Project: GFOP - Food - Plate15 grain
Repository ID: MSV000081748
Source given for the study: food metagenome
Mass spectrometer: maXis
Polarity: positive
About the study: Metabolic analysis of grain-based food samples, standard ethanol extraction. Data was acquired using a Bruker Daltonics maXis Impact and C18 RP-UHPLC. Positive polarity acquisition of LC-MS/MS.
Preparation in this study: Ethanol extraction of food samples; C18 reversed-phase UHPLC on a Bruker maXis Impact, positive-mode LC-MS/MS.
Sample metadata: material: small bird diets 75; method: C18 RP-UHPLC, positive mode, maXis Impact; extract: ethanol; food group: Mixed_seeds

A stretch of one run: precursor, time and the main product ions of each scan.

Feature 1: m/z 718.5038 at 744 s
117.092 0.43
175.133 0.32
380.246 0.49
389.255 0.46
409.268 0.73
438.289 1.00
447.293 0.63
467.309 0.81
496.332 0.57
505.336 0.54
525.351 0.39
563.376 0.51
621.419 0.44
679.459 0.50

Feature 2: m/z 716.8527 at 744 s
117.090 0.43
380.248 0.54
389.249 0.54
409.267 0.74
438.289 0.89
438.789 0.40
447.291 0.75
467.308 1.00
467.811 0.45
496.330 0.72
505.336 0.68
525.353 0.40
563.379 0.45
621.417 0.48

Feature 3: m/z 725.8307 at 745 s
380.247 0.03
389.251 0.03
409.268 0.05
438.288 0.05
438.791 0.03
447.293 0.04
467.309 0.05
467.812 0.03
496.330 0.04
505.336 0.03
525.350 0.04
621.420 0.03
679.460 0.04
725.831 1.00

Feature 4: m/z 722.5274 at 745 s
380.246 0.54
389.251 0.47
409.267 0.85
438.289 1.00
447.294 0.64
467.309 0.94
467.813 0.46
496.329 0.72
505.335 0.51
525.352 0.63
554.373 0.44
563.378 0.44
621.419 0.50
679.461 0.55

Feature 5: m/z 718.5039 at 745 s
117.091 0.58
175.133 0.53
380.247 0.69
389.250 0.60
409.267 0.96
438.287 0.98
447.293 0.94
467.308 1.00
496.331 0.85
505.334 0.63
525.349 0.64
563.377 0.53
621.419 0.67
679.459 0.58

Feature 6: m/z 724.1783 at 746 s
380.245 0.61
389.251 0.55
409.267 0.87
438.288 0.98
447.293 0.75
467.309 1.00
467.811 0.51
496.330 0.84
505.335 0.63
525.350 0.74
554.371 0.58
563.378 0.59
621.419 0.66
679.463 0.69

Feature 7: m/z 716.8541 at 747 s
117.091 0.50
175.132 0.38
380.246 0.62
389.250 0.46
409.266 0.72
438.288 1.00
438.790 0.46
447.294 0.73
467.309 0.86
496.331 0.68
505.336 0.44
525.351 0.51
554.372 0.40
621.418 0.42

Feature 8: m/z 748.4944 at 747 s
706.486 0.04
725.495 0.80
725.832 1.00
726.165 0.66
726.496 0.38
726.834 0.14
727.169 0.04

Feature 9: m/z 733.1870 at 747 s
115.074 0.15
175.131 0.15
447.294 0.20
496.322 0.14
563.379 0.18
679.463 0.38
706.488 0.13
706.819 0.38
707.150 0.18
707.491 0.14
730.154 0.15
730.819 0.77
731.152 1.00
731.496 0.66

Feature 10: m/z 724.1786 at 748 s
380.246 0.58
389.251 0.48
409.267 0.79
438.288 1.00
447.292 0.69
467.309 0.96
467.810 0.47
496.329 0.87
505.333 0.56
525.350 0.71
554.373 0.50
563.377 0.58
621.419 0.65
679.461 0.73

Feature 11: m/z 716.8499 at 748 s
117.090 0.47
175.133 0.45
380.246 0.67
389.250 0.56
409.268 0.94
438.287 1.00
438.787 0.41
447.293 0.70
467.309 0.99
467.810 0.42
496.330 0.81
505.336 0.53
525.350 0.60
554.371 0.42

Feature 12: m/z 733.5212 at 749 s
117.091 0.21
438.290 0.11
447.295 0.22
496.334 0.10
505.335 0.21
563.374 0.19
621.417 0.19
679.463 0.16
680.478 0.12
730.483 0.10
730.821 0.67
731.157 1.00
731.484 0.54
731.826 0.27

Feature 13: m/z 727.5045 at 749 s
725.496 0.80
725.831 1.00

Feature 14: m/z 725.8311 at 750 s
380.246 0.03
389.252 0.02
409.268 0.03
438.288 0.04
447.293 0.03
467.309 0.04
496.330 0.04
505.336 0.02
525.351 0.03
554.373 0.02
563.378 0.02
621.418 0.02
679.461 0.03
725.831 1.00

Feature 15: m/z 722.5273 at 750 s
380.246 0.58
389.252 0.50
409.267 0.79
438.287 1.00
447.294 0.60
467.309 0.92
467.810 0.49
496.330 0.88
505.335 0.58
525.351 0.68
554.371 0.52
563.378 0.52
621.419 0.58
679.460 0.68

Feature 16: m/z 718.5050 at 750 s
117.091 0.55
175.133 0.43
380.247 0.47
389.251 0.56
409.268 0.83
438.288 0.97
447.294 0.81
467.308 1.00
496.330 0.76
505.335 0.67
525.351 0.60
563.377 0.55
621.418 0.50
679.460 0.54

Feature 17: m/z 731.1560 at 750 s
117.090 0.15
447.291 0.12
505.336 0.17
563.373 0.17
621.415 0.18
679.462 0.14
706.148 0.12
706.487 0.20
706.817 0.11
726.831 0.15
727.167 0.51
727.503 1.00
727.834 0.34
731.155 0.63

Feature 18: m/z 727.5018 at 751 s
725.496 0.81
725.831 1.00

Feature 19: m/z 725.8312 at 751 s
380.247 0.02
389.251 0.02
409.268 0.03
438.288 0.04
447.294 0.03
467.309 0.04
496.331 0.03
505.335 0.02
525.351 0.03
554.372 0.02
563.378 0.02
621.419 0.02
679.461 0.03
725.831 1.00

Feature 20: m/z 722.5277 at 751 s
380.246 0.56
389.252 0.53
409.267 0.75
438.288 0.96
438.789 0.49
447.294 0.68
467.309 1.00
496.330 0.86
505.335 0.62
525.351 0.68
554.372 0.48
563.377 0.47
621.420 0.57
679.461 0.68

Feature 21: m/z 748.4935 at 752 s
725.495 0.84
725.832 1.00
726.165 0.71
726.499 0.38
726.834 0.12

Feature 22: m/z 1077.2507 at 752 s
117.090 0.03
307.263 0.03
447.290 0.03
505.337 0.03
563.376 0.03
621.419 0.04
679.464 0.03
737.505 0.06
795.540 0.03
853.588 0.03
1074.266 0.03
1074.776 0.03
1075.267 0.03
1077.252 1.00

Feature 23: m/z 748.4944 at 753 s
725.496 0.80
725.831 1.00
726.166 0.66
726.498 0.30
726.835 0.11
745.176 0.05
745.519 0.05

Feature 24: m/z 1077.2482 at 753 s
175.133 0.03
307.263 0.03
447.294 0.03
505.335 0.02
563.377 0.04
621.418 0.03
679.463 0.04
737.503 0.05
795.544 0.05
853.587 0.03
911.638 0.02
1074.271 0.03
1074.770 0.03
1077.251 1.00

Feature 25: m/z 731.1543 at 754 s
175.132 0.14
447.293 0.11
505.341 0.14
563.372 0.19
621.419 0.18
679.460 0.16
726.159 0.10
726.492 0.11
726.833 0.18
727.164 0.38
727.502 1.00
727.838 0.46
728.171 0.13
731.154 0.69

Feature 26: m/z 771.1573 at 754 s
725.496 0.76
725.829 1.00
726.166 0.66
726.501 0.31
726.836 0.11
727.162 0.05
768.034 0.04
769.522 0.05

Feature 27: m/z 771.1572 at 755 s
725.495 0.99
725.831 1.00
726.166 0.75
726.498 0.34
726.829 0.13
768.848 0.06
769.183 0.04

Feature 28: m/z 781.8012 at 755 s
725.496 0.84
725.830 1.00
726.163 0.65
726.499 0.33
726.833 0.11
727.168 0.04

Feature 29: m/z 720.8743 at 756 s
380.245 0.54
389.251 0.50
409.267 0.84
438.288 1.00
447.293 0.62
467.309 1.00
467.811 0.46
496.330 0.83
505.335 0.51
525.350 0.72
554.371 0.48
563.378 0.44
621.419 0.49
679.461 0.53

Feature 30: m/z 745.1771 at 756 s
725.498 1.00
725.832 0.99
726.166 0.65
726.501 0.27
726.836 0.09
745.181 0.30

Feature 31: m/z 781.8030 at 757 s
184.073 0.04
643.530 0.05
725.497 0.93
725.830 1.00
726.167 0.64
726.501 0.32
726.830 0.08
727.174 0.04

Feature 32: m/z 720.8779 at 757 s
380.246 0.55
389.251 0.49
409.267 0.81
438.288 1.00
438.790 0.42
447.294 0.66
467.309 1.00
467.811 0.45
496.330 0.82
505.335 0.50
525.352 0.71
554.373 0.50
621.420 0.47
679.462 0.51

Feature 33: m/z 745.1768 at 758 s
467.310 0.04
725.496 0.80
725.831 1.00
726.164 0.57
726.500 0.26
726.829 0.06
745.179 0.52

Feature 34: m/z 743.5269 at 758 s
117.092 0.05
409.268 0.07
438.287 0.07
467.308 0.08
496.333 0.08
505.336 0.05
599.503 0.07
600.511 0.05
621.419 0.06
679.458 0.06
725.496 0.97
725.831 1.00
726.167 0.48
726.499 0.19

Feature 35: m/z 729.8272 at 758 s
725.831 0.15
726.165 1.00
726.500 0.69
726.834 0.34
727.168 0.10

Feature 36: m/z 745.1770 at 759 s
380.245 0.05
389.252 0.05
409.268 0.07
438.286 0.08
447.295 0.05
467.310 0.09
496.330 0.07
621.418 0.05
725.496 0.82
725.832 0.89
726.164 0.51
726.499 0.21
726.833 0.08
745.178 1.00

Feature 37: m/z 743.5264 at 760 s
389.251 0.09
409.264 0.12
438.287 0.14
467.310 0.15
467.811 0.10
496.327 0.11
505.334 0.10
525.348 0.11
563.377 0.08
621.422 0.09
725.495 1.00
725.832 1.00
726.164 0.51
726.496 0.18

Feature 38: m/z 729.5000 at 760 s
725.496 0.09
725.831 1.00
726.165 0.99
726.500 0.62
726.835 0.22
727.169 0.08

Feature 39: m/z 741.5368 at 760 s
380.248 0.63
409.267 0.83
438.289 1.00
438.787 0.55
447.293 0.77
467.308 0.96
496.328 0.78
505.336 0.54
525.351 0.64
563.380 0.51
599.506 0.52
725.498 0.63
725.832 0.50
737.499 0.51

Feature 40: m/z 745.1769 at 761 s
380.246 0.04
409.267 0.05
438.286 0.08
447.294 0.04
467.311 0.08
496.329 0.05
505.332 0.05
525.348 0.04
563.377 0.04
725.496 0.38
725.830 0.43
726.166 0.26
726.497 0.09
745.178 1.00

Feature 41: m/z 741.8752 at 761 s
409.268 0.95
438.288 0.95
438.788 0.50
447.293 0.51
467.309 1.00
467.813 0.59
496.329 0.65
496.833 0.55
505.335 0.48
525.349 0.76
525.852 0.68
599.505 0.53
679.459 0.58
737.503 0.54

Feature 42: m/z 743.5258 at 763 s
380.247 0.31
409.266 0.51
438.288 0.63
447.291 0.36
467.309 0.63
496.329 0.59
505.334 0.29
525.351 0.44
563.376 0.32
679.458 0.35
725.496 0.95
725.830 1.00
726.167 0.50
737.502 0.40

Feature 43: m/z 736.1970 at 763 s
117.090 0.65
175.133 0.51
233.174 0.48
380.243 0.74
389.254 0.66
409.265 0.65
438.288 1.00
447.292 0.73
467.308 0.92
496.327 0.86
496.837 0.51
505.337 0.59
525.351 0.65
554.370 0.53

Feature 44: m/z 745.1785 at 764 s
380.245 0.04
409.265 0.05
438.288 0.06
447.294 0.04
467.309 0.07
496.330 0.06
525.350 0.04
554.374 0.04
679.462 0.04
725.497 0.07
725.832 0.07
726.167 0.04
737.502 0.05
745.178 1.00

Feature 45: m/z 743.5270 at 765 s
380.245 0.56
389.252 0.55
409.266 0.71
438.286 0.91
447.292 0.60
467.309 1.00
496.331 0.86
505.334 0.55
525.352 0.75
554.371 0.59
621.419 0.50
679.458 0.55
725.832 0.64
737.504 0.67

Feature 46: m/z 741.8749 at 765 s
380.247 0.53
409.267 0.86
438.287 1.00
447.293 0.65
467.310 1.00
467.810 0.54
496.330 0.83
496.833 0.49
505.337 0.56
525.351 0.70
554.371 0.53
621.419 0.47
679.463 0.66
737.504 0.61

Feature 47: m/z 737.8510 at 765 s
175.134 0.43
380.246 0.74
389.252 0.48
409.269 0.74
438.289 1.00
447.293 0.80
467.308 0.85
496.330 0.80
505.337 0.42
525.353 0.60
554.371 0.42
563.375 0.43
621.421 0.55
679.461 0.57

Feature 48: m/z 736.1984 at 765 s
117.090 0.53
175.132 0.41
380.248 0.53
389.251 0.40
409.267 0.56
409.769 0.34
438.289 1.00
438.788 0.40
447.293 0.47
467.311 0.59
467.811 0.37
496.331 0.71
525.349 0.57
554.370 0.38

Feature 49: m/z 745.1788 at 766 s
380.247 0.04
409.267 0.05
438.289 0.06
447.292 0.04
467.310 0.07
496.330 0.05
505.337 0.03
525.350 0.05
554.371 0.03
621.419 0.03
679.463 0.03
725.830 0.03
737.503 0.04
745.178 1.00

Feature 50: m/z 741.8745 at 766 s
380.244 0.54
389.252 0.53
409.267 0.86
438.287 1.00
447.294 0.63
467.309 0.88
467.810 0.55
496.331 0.76
505.334 0.50
525.350 0.67
554.373 0.49
621.420 0.52
679.460 0.57
737.503 0.63

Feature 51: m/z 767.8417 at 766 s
725.501 0.12
725.828 0.16
726.168 0.10
726.501 0.07
744.841 0.88
745.179 1.00
745.511 0.75
745.845 0.30
746.182 0.15
746.520 0.07

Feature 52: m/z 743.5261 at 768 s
380.246 0.52
389.251 0.54
409.267 0.76
438.289 1.00
438.790 0.50
447.294 0.67
467.309 0.92
467.809 0.51
496.329 0.71
525.351 0.73
554.372 0.58
621.418 0.59
679.462 0.57
737.504 0.69

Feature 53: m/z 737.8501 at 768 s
117.090 0.57
380.247 0.55
389.252 0.54
409.267 0.90
438.288 1.00
447.295 0.70
467.309 0.98
496.331 0.80
505.334 0.49
525.351 0.62
554.373 0.52
563.377 0.46
621.420 0.47
679.461 0.49

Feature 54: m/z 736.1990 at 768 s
117.091 0.67
380.246 0.69
389.251 0.50
409.268 1.00
438.289 0.91
438.787 0.50
447.294 0.80
467.307 0.94
496.331 0.90
496.832 0.51
505.335 0.54
525.350 0.74
554.372 0.52
563.379 0.51

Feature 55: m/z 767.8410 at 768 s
725.491 0.05
725.833 0.05
744.843 0.77
745.177 1.00
745.513 0.67
745.845 0.25
746.182 0.11
746.518 0.06

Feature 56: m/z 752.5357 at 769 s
389.249 0.18
409.264 0.14
447.296 0.18
505.333 0.17
621.426 0.13
679.461 0.18
725.823 0.12
726.162 0.57
726.502 0.49
726.838 0.29
737.499 0.42
750.168 0.71
750.507 1.00
750.840 0.57

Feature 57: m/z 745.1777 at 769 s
380.245 0.03
389.250 0.03
409.267 0.04
438.288 0.05
447.293 0.03
467.309 0.05
496.330 0.05
496.832 0.03
525.350 0.04
554.372 0.03
621.419 0.03
679.460 0.03
737.503 0.04
745.178 1.00

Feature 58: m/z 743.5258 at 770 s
380.247 0.52
409.267 0.68
438.288 0.89
447.294 0.50
467.309 1.00
467.811 0.46
496.330 0.76
496.833 0.45
505.336 0.48
525.350 0.63
554.372 0.48
621.421 0.49
679.461 0.59
737.502 0.55

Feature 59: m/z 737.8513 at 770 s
117.091 0.45
175.133 0.50
380.247 0.56
389.251 0.57
409.267 0.81
438.289 0.96
447.292 0.79
467.309 1.00
496.331 0.85
505.335 0.62
525.349 0.65
554.371 0.50
621.417 0.50
679.461 0.54

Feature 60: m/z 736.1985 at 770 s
117.091 0.43
380.245 0.59
389.252 0.47
409.267 0.79
438.289 1.00
447.294 0.53
467.308 0.88
496.328 0.74
496.831 0.39
505.334 0.51
525.351 0.68
554.371 0.43
563.377 0.45
583.393 0.41

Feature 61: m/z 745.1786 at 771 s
380.246 0.03
409.267 0.04
438.288 0.04
447.292 0.03
467.309 0.05
467.810 0.02
496.330 0.04
496.832 0.02
525.351 0.04
554.371 0.03
621.418 0.02
679.461 0.03
737.502 0.03
745.178 1.00

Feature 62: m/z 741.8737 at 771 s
380.246 0.57
389.252 0.48
409.267 0.74
438.288 1.00
447.294 0.56
467.309 0.95
467.810 0.49
496.330 0.80
496.831 0.49
525.350 0.69
554.372 0.57
621.419 0.52
679.462 0.58
737.504 0.71

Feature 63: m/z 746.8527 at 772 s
744.843 0.78
745.178 1.00

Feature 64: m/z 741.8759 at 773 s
380.247 0.55
409.267 0.71
438.289 0.97
447.293 0.59
467.309 1.00
467.810 0.49
496.330 0.84
496.833 0.50
505.336 0.48
525.352 0.77
554.372 0.51
621.418 0.50
679.462 0.60
737.503 0.61

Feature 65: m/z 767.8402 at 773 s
744.844 0.88
745.179 1.00
745.513 0.65
745.848 0.32
746.182 0.12
746.520 0.05

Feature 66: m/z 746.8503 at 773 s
744.844 0.79
745.178 1.00

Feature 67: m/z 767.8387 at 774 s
744.843 0.97
745.179 1.00
745.512 0.71
745.848 0.34
746.182 0.15
746.516 0.05
764.189 0.04

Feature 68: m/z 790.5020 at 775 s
184.076 0.09
744.843 0.75
745.177 1.00
745.513 0.65
745.848 0.33
746.180 0.14
746.518 0.05

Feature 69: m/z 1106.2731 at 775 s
157.122 0.03
175.132 0.03
186.123 0.04
307.262 0.10
505.332 0.03
563.367 0.04
621.418 0.04
737.505 0.05
795.542 0.04
853.592 0.05
970.660 0.03
1103.300 0.03
1103.801 0.03
1106.274 1.00

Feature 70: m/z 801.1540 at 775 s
744.842 0.81
745.178 1.00
745.515 0.61
745.846 0.33
746.182 0.15
746.519 0.04

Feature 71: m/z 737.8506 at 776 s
117.091 0.38
380.246 0.57
389.251 0.50
409.267 0.79
438.288 0.88
447.293 0.64
467.309 1.00
496.331 0.88
505.335 0.55
525.350 0.62
554.371 0.45
563.376 0.45
621.419 0.47
679.459 0.52

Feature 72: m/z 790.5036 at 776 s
184.074 0.05
744.844 0.83
745.178 1.00
745.512 0.58
745.848 0.21
746.182 0.11
746.512 0.05
788.526 0.04

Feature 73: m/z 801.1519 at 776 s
744.844 0.90
745.179 1.00
745.513 0.70
745.846 0.33
746.185 0.14
746.518 0.08

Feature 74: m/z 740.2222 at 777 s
380.247 0.58
409.268 0.90
438.288 0.97
438.790 0.48
447.294 0.60
467.309 1.00
467.811 0.49
496.330 0.99
496.832 0.46
505.336 0.51
525.351 0.81
554.372 0.62
679.461 0.52
737.503 0.60

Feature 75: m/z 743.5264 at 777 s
380.246 0.55
409.266 0.80
438.288 0.97
447.294 0.59
467.309 1.00
467.811 0.54
496.330 0.89
496.831 0.52
505.336 0.53
525.351 0.83
554.371 0.66
621.417 0.63
679.461 0.72
737.504 0.80

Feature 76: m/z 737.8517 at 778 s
117.091 0.43
380.246 0.61
389.252 0.50
409.266 0.81
438.288 1.00
447.293 0.65
467.309 0.93
467.811 0.46
496.329 0.76
505.332 0.51
525.351 0.66
563.376 0.47
621.421 0.46
679.460 0.47

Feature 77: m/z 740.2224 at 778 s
380.246 0.58
409.267 0.78
438.288 0.96
438.790 0.43
447.293 0.53
467.309 1.00
467.811 0.45
496.330 0.90
496.832 0.43
525.351 0.75
554.371 0.54
621.418 0.45
679.461 0.50
737.503 0.61

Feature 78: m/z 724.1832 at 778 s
115.075 0.56
117.091 0.99
157.118 0.79
175.128 0.62
186.124 0.61
438.294 1.00
447.294 0.54
625.515 0.63
679.442 0.53

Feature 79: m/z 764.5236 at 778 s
744.843 0.87
745.177 1.00
745.511 0.60
745.847 0.28
746.178 0.11
764.524 0.17

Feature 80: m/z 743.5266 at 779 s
380.247 0.51
409.268 0.80
438.288 0.93
447.294 0.62
467.309 1.00
467.811 0.49
496.330 0.87
505.335 0.54
525.351 0.79
554.372 0.60
563.378 0.47
621.419 0.55
679.461 0.62
737.502 0.77

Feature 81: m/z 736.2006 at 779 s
117.090 0.50
351.225 0.42
380.245 0.59
389.251 0.55
409.267 0.81
438.288 1.00
438.789 0.44
447.293 0.61
467.308 0.86
467.809 0.41
496.330 0.84
505.335 0.44
525.349 0.63
554.372 0.46

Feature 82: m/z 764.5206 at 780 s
744.843 0.95
745.178 1.00
745.512 0.60
745.843 0.25
746.181 0.12
746.508 0.04
764.526 0.23

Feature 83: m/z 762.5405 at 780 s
164.009 0.05
467.312 0.04
496.331 0.05
525.354 0.04
744.844 1.00
745.177 0.99
745.512 0.54
745.845 0.19
746.176 0.04

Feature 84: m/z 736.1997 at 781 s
117.090 0.53
175.133 0.43
380.246 0.63
389.252 0.44
409.268 0.86
438.288 1.00
447.293 0.71
467.310 0.89
467.811 0.45
496.331 0.93
496.833 0.47
505.334 0.53
525.351 0.75
554.372 0.47

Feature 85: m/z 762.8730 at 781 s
164.009 0.06
184.074 0.06
438.289 0.04
467.311 0.06
621.484 0.04
679.460 0.04
744.845 0.85
745.177 1.00
745.512 0.48
745.848 0.24
746.182 0.06

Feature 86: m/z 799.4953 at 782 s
744.843 0.82
745.178 1.00
745.512 0.63
745.847 0.29
746.182 0.13

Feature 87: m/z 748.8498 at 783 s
744.844 0.10
745.178 1.00
745.512 0.93
745.847 0.55
746.182 0.22
746.516 0.08

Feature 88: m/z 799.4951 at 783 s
744.844 0.92
745.178 1.00
745.512 0.64
745.846 0.36
746.181 0.16
746.508 0.06

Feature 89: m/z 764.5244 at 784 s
164.008 0.14
409.268 0.10
438.290 0.08
467.308 0.09
496.331 0.10
621.486 0.08
719.465 0.08
737.502 0.08
744.842 0.65
745.177 0.77
745.512 0.47
745.844 0.23
762.507 0.11
764.524 1.00
